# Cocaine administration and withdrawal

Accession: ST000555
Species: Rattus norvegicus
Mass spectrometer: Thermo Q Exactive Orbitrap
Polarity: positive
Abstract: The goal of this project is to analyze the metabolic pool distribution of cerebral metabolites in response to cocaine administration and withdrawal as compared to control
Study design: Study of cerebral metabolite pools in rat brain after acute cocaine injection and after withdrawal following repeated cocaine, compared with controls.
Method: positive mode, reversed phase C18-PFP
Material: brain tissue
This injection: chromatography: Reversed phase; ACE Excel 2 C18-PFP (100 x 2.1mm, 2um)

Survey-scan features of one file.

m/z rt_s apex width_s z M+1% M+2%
352.3 220 5.2e4 2 - - -
669.3 221 6.8e4 4 - - -
460.4 221 6.3e4 2 - - -
784.3 221 6.2e4 2 - - -
836.2 221 5.4e4 3 - - -
384.3 221 5.4e4 2 1 19 -
345.2 221 4.2e4 3 - - -
362.1 221 3.7e4 2 - - -
346.3 221 3.4e4 2 - - -
287.1 221 2.9e4 4 - - -
392.9 221 7.6e4 3 - - -
540.4 221 4.4e4 3 - - -
141.2 221 3.5e4 5 - - -
443.3 221 2.8e4 2 - - -
294.1 221 2.6e4 5 - - -
158.2 221 2.5e4 5 - - -
927.1 221 3.5e4 5 - - -
121.1 221 3.4e4 10 - - -
849.7 221 2.9e4 6 - - -
674.1 221 2.8e4 3 - - -
906.2 222 3.5e4 5 - - -
973.3 222 2.8e4 4 - - -
905.2 222 2.6e4 4 - - -
330.3 223 6.6e4 3 - - -
912.7 223 5.5e4 3 - - -
914.6 223 5.5e4 1 - - -
905.6 223 2.5e4 8 1 76 -
998.4 223 5.1e4 3 1 62 -
290.0 223 3.8e4 4 - - -
933.8 223 3.2e4 7 - - -
863.2 223 2.6e4 2 - - -
490.0 224 1.0e5 2 1 41 -
396.2 224 6.6e4 2 - - -
941.3 224 6.1e4 2 1 42 -
990.3 224 5.9e4 1 1 50 -
941.9 224 5.5e4 4 - - -
363.2 224 5.0e4 2 - - -
190.1 224 4.8e4 3 - - -
410.0 224 4.7e4 2 - - -
321.7 224 4.5e4 3 - - -
402.5 224 3.9e4 2 - - -
495.2 224 3.7e4 2 - - -
310.9 224 3.5e4 3 - - -
870.8 224 3.3e4 3 - - -
313.8 224 3.2e4 4 - - -
559.5 224 3.0e4 2 - - -
951.8 224 2.9e4 4 - - -
374.2 224 2.8e4 2 - - -
319.1 224 2.8e4 3 - - -
318.1 224 2.8e4 3 - - -
944.4 224 2.8e4 3 - - -
328.0 224 2.6e4 2 - - -
387.1 224 2.6e4 3 - - -
326.8 224 2.5e4 4 - - -
364.2 224 2.4e4 3 - - -
584.5 224 2.4e4 3 - - -
395.3 224 1.2e5 2 - - -
414.7 224 8.6e4 2 - - -
476.3 224 8.5e4 3 - - -
407.1 224 7.9e4 2 - - -
828.3 224 7.9e4 2 - - -
320.8 224 7.1e4 2 - - -
359.2 224 6.8e4 3 - - -
406.3 224 6.6e4 2 - - -
864.2 224 6.4e4 2 1 46 -
408.1 224 5.7e4 2 - - -
475.5 224 5.6e4 2 - - -
409.0 224 5.3e4 2 - - -
467.2 224 4.6e4 2 1 32 -
399.2 224 4.5e4 2 - - -
555.6 224 4.5e4 2 - - -
933.2 224 4.1e4 2 - - -
833.6 224 3.8e4 2 1 71 -
479.3 224 3.8e4 2 - - -
943.8 224 3.7e4 4 - - -
429.1 224 3.6e4 3 - - -
373.1 224 3.5e4 2 - - -
454.4 224 2.9e4 2 - - -
831.5 224 2.6e4 4 - - -
256.1 224 2.4e4 8 - - -
852.6 224 4.4e4 4 - - -
312.2 224 4.2e4 7 - - -
804.6 224 4.1e4 3 - - -
858.2 224 3.5e4 3 - - -
812.7 224 3.4e4 2 1 54 -
554.7 224 2.8e4 2 - - -
989.9 224 2.7e4 5 - - -
773.7 225 7.9e4 2 - - -
345.3 225 7.2e4 2 - - -
360.2 225 5.8e4 3 - - -
179.3 225 5.4e4 2 - - -
562.3 225 4.9e4 2 1 49 -
346.3 225 4.7e4 2 - - -
362.2 225 4.2e4 3 - - -
934.4 225 4.2e4 3 - - -
276.2 225 3.6e4 2 - - -
716.1 225 3.0e4 3 - - -
869.2 225 2.9e4 5 - - -
282.1 225 2.5e4 13 - - -
980.5 225 2.4e4 6 - - -
377.0 225 9.7e4 2 - - -
361.3 225 8.7e4 3 - - -
376.1 225 5.7e4 2 - - -
898.5 225 5.4e4 3 1 67 -
854.6 225 4.4e4 2 1 60 -
956.0 225 2.5e4 4 - - -
925.5 225 2.5e4 3 - - -
890.2 226 6.3e4 2 - - -
905.0 226 5.7e4 2 - - -
928.1 226 5.7e4 3 - - -
909.7 226 5.1e4 2 - - -
981.3 226 3.7e4 2 - - -
333.3 226 3.0e4 3 - - -
780.7 226 2.9e4 3 - - -
696.2 226 2.7e4 4 - - -
959.9 226 1.1e5 2 - - -
185.2 226 1.0e5 6 - - -
900.5 226 7.8e4 3 - - -
904.7 226 5.6e4 2 - - -
898.2 226 4.9e4 4 1 73 -
963.1 226 4.7e4 3 - - -
954.6 226 4.4e4 5 - - -
250.1 226 4.0e4 2 - - -
914.8 226 2.9e4 2 - - -
986.8 226 2.7e4 5 - - -
791.4 226 2.6e4 2 - - -
794.9 226 2.5e4 3 - - -
677.5 226 2.4e4 3 - - -
438.2 226 4.2e4 2 - - -
375.2 226 4.1e4 3 - - -
858.9 226 3.4e4 6 - - -
916.7 226 3.2e4 4 - - -
332.2 226 2.9e4 4 - - -
970.4 226 2.7e4 5 - - -
606.3 226 2.4e4 3 - - -
392.1 226 2.4e4 3 - - -
504.4 227 5.3e4 2 - - -
436.9 227 1.2e5 2 - - -
428.4 227 6.2e4 2 - - -
447.8 227 4.7e4 2 - - -
295.1 227 2.5e4 3 - - -
313.1 228 8.1e4 2 - - -
584.4 228 5.0e4 4 - - -
314.2 228 3.3e4 4 - - -
879.0 228 3.1e4 3 - - -
329.3 228 2.8e4 15 - - -
935.0 228 2.8e4 3 - - -
490.1 229 6.9e4 2 1 30 -
606.4 229 6.2e4 3 - - -
891.2 229 9.7e4 3 1 17 -
896.5 229 8.4e4 2 - - -
193.2 229 6.5e4 4 - - -
791.8 229 6.0e4 3 1 33 -
216.2 229 3.7e4 5 - - -
998.7 229 3.7e4 3 - - -
271.2 229 3.2e4 9 - - -
526.2 229 3.1e4 2 - - -
936.0 229 2.7e4 4 - - -
981.9 229 2.5e4 4 - - -
902.4 230 9.3e4 4 1 48 -
165.1 230 7.9e4 4 - - -
460.2 230 6.0e4 2 - - -
999.5 230 5.0e4 4 - - -
489.3 230 4.3e4 3 - - -
272.0 230 3.6e4 3 - - -
912.8 230 3.4e4 2 - - -
461.1 230 3.3e4 3 - - -
229.2 230 2.9e4 5 - - -
363.1 230 2.6e4 3 - - -
458.8 230 1.0e5 2 - - -
228.1 230 7.5e4 3 - - -
469.9 230 6.9e4 2 1 33 -
340.3 230 6.5e4 3 - - -
744.1 230 5.9e4 2 - - -
230.1 230 5.6e4 4 - - -
902.8 230 5.6e4 5 1 81 -
964.3 230 3.3e4 3 - - -
233.1 230 3.2e4 3 - - -
330.0 230 3.1e4 15 - - -
455.4 231 8.1e4 2 1 31 -
744.7 231 5.9e4 4 - - -
450.3 231 5.1e4 3 - - -
970.2 231 4.5e4 2 1 76 -
659.7 231 4.5e4 3 - - -
978.0 231 2.4e4 2 - - -
714.8 231 1.1e5 3 - - -
952.7 231 1.0e5 3 - - -
351.1 231 6.2e4 2 - - -
316.2 231 5.0e4 3 - - -
897.5 231 3.5e4 4 - - -
891.8 231 3.1e4 4 - - -
386.2 231 3.0e4 3 - - -
356.3 231 2.9e4 2 - - -
317.2 231 7.2e4 2 - - -
824.3 231 4.5e4 3 1 27 -
835.1 231 4.2e4 2 1 49 -
950.7 231 4.1e4 3 - - -
333.2 232 9.6e4 2 - - -
206.2 232 7.5e4 3 - - -
628.5 232 5.6e4 2 - - -
189.1 232 5.3e4 2 - - -
898.7 232 4.8e4 4 1 90 -
880.1 232 3.4e4 4 - - -
829.9 232 3.2e4 3 - - -
660.0 232 3.1e4 3 - - -
355.2 232 3.1e4 2 - - -
892.7 232 3.0e4 2 1 83 -
548.5 232 2.7e4 3 - - -
897.9 232 2.6e4 4 - - -
845.0 232 2.5e4 1 - - -
846.2 232 2.5e4 3 - - -
895.2 232 2.4e4 3 - - -
157.2 232 4.6e4 3 - - -
879.5 233 1.0e5 2 1 24 -
929.2 233 3.4e4 3 - - -
950.1 233 3.2e4 3 - - -
334.2 233 1.1e5 3 - - -
352.1 233 1.1e5 2 1 23 -
627.1 233 1.0e5 2 - - -
325.2 233 8.3e4 2 - - -
628.2 233 8.2e4 2 1 65 -
492.1 233 5.2e4 3 - - -
412.2 233 4.9e4 3 - - -
650.3 233 4.7e4 4 1 65 -
403.2 233 4.6e4 3 - - -
633.5 233 4.3e4 3 - - -
961.6 233 3.8e4 2 - - -
326.3 233 3.5e4 3 - - -
406.1 233 3.2e4 3 - - -
780.7 233 3.1e4 4 - - -
927.4 233 3.0e4 3 - - -
387.2 233 2.9e4 3 - - -
484.5 233 2.9e4 2 - - -
920.0 233 2.8e4 3 - - -
958.7 233 2.7e4 2 - - -
654.0 233 2.5e4 2 - - -
419.1 233 2.5e4 2 - - -
625.0 233 1.2e5 2 - - -
490.0 233 8.5e4 2 - - -
401.1 233 8.0e4 2 - - -
624.1 233 7.0e4 2 - - -
402.1 233 7.0e4 3 - - -
621.8 233 6.5e4 2 1 59 -
410.2 233 6.3e4 2 1 41 -
404.1 233 6.1e4 3 - - -
472.4 233 5.8e4 2 - - -
634.3 233 5.4e4 4 - - -
926.4 233 5.0e4 2 1 80 -
922.6 233 4.8e4 2 - - -
925.2 233 4.4e4 3 - - -
636.2 233 4.3e4 3 - - -
656.2 233 4.3e4 2 - - -
919.4 233 4.2e4 3 - - -
657.3 233 4.1e4 3 - - -
491.7 233 4.0e4 2 - - -
631.7 233 3.7e4 2 - - -
780.3 233 3.5e4 3 - - -
712.6 233 3.4e4 2 - - -
405.1 233 3.3e4 3 - - -
497.2 233 3.3e4 2 - - -
496.2 233 3.1e4 5 - - -
917.1 233 2.9e4 5 - - -
615.6 233 2.8e4 2 - - -
710.6 233 2.8e4 3 - - -
957.6 233 2.8e4 2 - - -
413.3 233 2.8e4 3 - - -
918.2 233 2.8e4 3 - - -
782.4 233 2.5e4 2 - - -
414.2 233 2.5e4 3 - - -
932.0 233 2.4e4 3 - - -
197.1 234 8.9e4 3 - - -
651.1 234 2.9e4 5 - - -
392.1 234 2.7e4 3 - - -
653.2 234 2.6e4 3 - - -
519.0 234 2.6e4 3 - - -
839.3 234 2.5e4 3 - - -
323.2 234 2.4e4 3 - - -
455.4 234 7.7e4 2 - - -
218.1 234 5.3e4 9 - - -
570.4 234 3.4e4 1 - - -
173.0 235 8.5e4 53 - - -
336.2 235 2.4e4 3 - - -
504.5 235 5.6e4 3 - - -
335.2 235 5.1e4 5 - - -
818.8 235 2.6e4 5 - - -
502.9 236 9.7e4 2 1 33 -
494.4 236 6.5e4 2 - - -
513.8 236 5.9e4 3 1 55 -
146.3 236 5.4e4 10 - - -
222.0 236 4.2e4 4 - - -
920.7 236 3.1e4 5 - - -
179.1 236 2.6e4 38 - - -
164.1 236 7.3e4 8 - - -
512.4 236 4.1e4 3 - - -
174.2 236 3.8e4 39 - - -
672.4 236 3.1e4 7 - - -
224.1 236 5.8e4 3 - - -
969.3 236 2.8e4 5 1 69 -
972.4 236 2.5e4 10 - - -
904.2 237 7.6e4 3 1 49 -
913.1 237 6.6e4 4 1 49 -
284.0 237 6.1e4 2 - - -
177.1 237 5.8e4 9 - - -
884.5 237 3.5e4 2 - - -
170.2 237 3.5e4 38 - - -
961.9 237 2.8e4 2 - - -
960.8 237 2.6e4 3 - - -
292.2 237 2.6e4 3 - - -
963.6 237 2.6e4 3 - - -
159.2 237 6.8e4 3 - - -
293.0 237 6.4e4 2 - - -
274.2 237 4.4e4 3 - - -
191.2 237 4.0e4 4 - - -
208.9 237 3.7e4 10 - - -
883.7 237 3.4e4 3 - - -
915.3 237 3.3e4 3 - - -
875.7 237 2.8e4 3 1 69 -
276.1 237 2.7e4 3 - - -
912.4 238 7.5e4 3 - - -
217.1 238 6.7e4 4 - - -
904.8 238 4.8e4 3 - - -
526.4 238 4.5e4 2 1 43 20
823.7 238 3.9e4 3 - - -
154.2 238 2.6e4 3 - - -
294.1 238 7.9e4 3 1 33 -
524.8 238 7.3e4 2 - - -
317.2 238 6.1e4 2 - - -
694.5 238 3.9e4 3 - - -
483.6 238 2.5e4 6 - - -
318.2 239 6.1e4 2 - - -
536.1 239 5.7e4 3 - - -
305.2 239 4.5e4 3 - - -
219.2 239 2.9e4 11 - - -
481.4 239 2.5e4 3 - - -
830.7 239 8.2e4 3 1 29 -
203.1 239 7.1e4 3 - - -
225.1 239 3.9e4 3 - - -
279.1 239 2.5e4 29 - - -
877.3 239 2.4e4 4 - - -
546.8 240 9.0e4 2 - - -
557.8 240 6.9e4 2 - - -
538.4 240 6.1e4 4 - - -
242.0 240 5.6e4 3 - - -
548.4 240 4.2e4 3 - - -
352.2 240 2.5e4 3 - - -
538.2 241 4.3e4 3 - - -
828.5 241 2.9e4 2 - - -
741.3 241 2.4e4 2 - - -
869.2 241 7.1e4 4 1 48 -
870.1 241 4.8e4 4 - - -
936.5 241 4.2e4 3 1 49 -
860.8 241 4.2e4 6 - - -
315.2 241 3.3e4 3 - - -
374.3 241 2.4e4 5 - - -
934.5 242 8.9e4 5 1 24 -
869.5 242 7.3e4 5 1 46 -
812.5 242 7.3e4 3 - - -
299.3 242 6.9e4 2 - - -
298.2 242 6.9e4 2 - - -
861.2 242 5.2e4 4 - - -
970.0 242 5.0e4 4 - - -
316.1 242 3.1e4 2 - - -
268.9 242 2.9e4 6 - - -
984.8 242 2.9e4 3 - - -
965.2 242 2.8e4 2 - - -
815.1 242 2.5e4 5 - - -
729.9 242 2.5e4 3 1 41 -
804.1 242 7.3e4 2 1 33 12
812.1 242 6.4e4 4 - - -
340.3 242 6.3e4 4 1 28 -
926.4 242 6.1e4 3 - - -
933.8 242 6.0e4 3 - - -
813.1 242 5.3e4 3 - - -
961.5 242 3.8e4 3 - - -
937.3 242 3.7e4 5 1 53 -
966.1 242 3.1e4 4 - - -
815.6 242 3.1e4 4 - - -
804.6 242 3.1e4 5 - - -
392.7 242 3.1e4 3 - - -
906.1 242 2.7e4 4 - - -
560.4 242 7.4e4 1 - - -
971.0 242 5.0e4 3 - - -
568.6 242 5.0e4 3 - - -
962.2 242 4.2e4 3 - - -
570.3 242 4.1e4 4 1 53 -
924.9 242 4.1e4 3 - - -
569.4 242 3.7e4 2 - - -
915.4 242 2.6e4 4 - - -
391.1 243 4.9e4 2 - - -
101.2 243 3.2e4 54 - - -
784.0 243 3.0e4 5 - - -
92.5 243 2.5e4 4 - - -
906.7 243 3.4e4 4 - - -
334.2 243 3.0e4 3 - - -
962.6 243 3.0e4 4 - - -
123.1 243 2.5e4 89 - - -
928.8 243 2.5e4 6 - - -
975.4 244 3.5e4 3 - - -
592.3 244 3.4e4 3 - - -
600.0 245 9.5e4 4 - - -
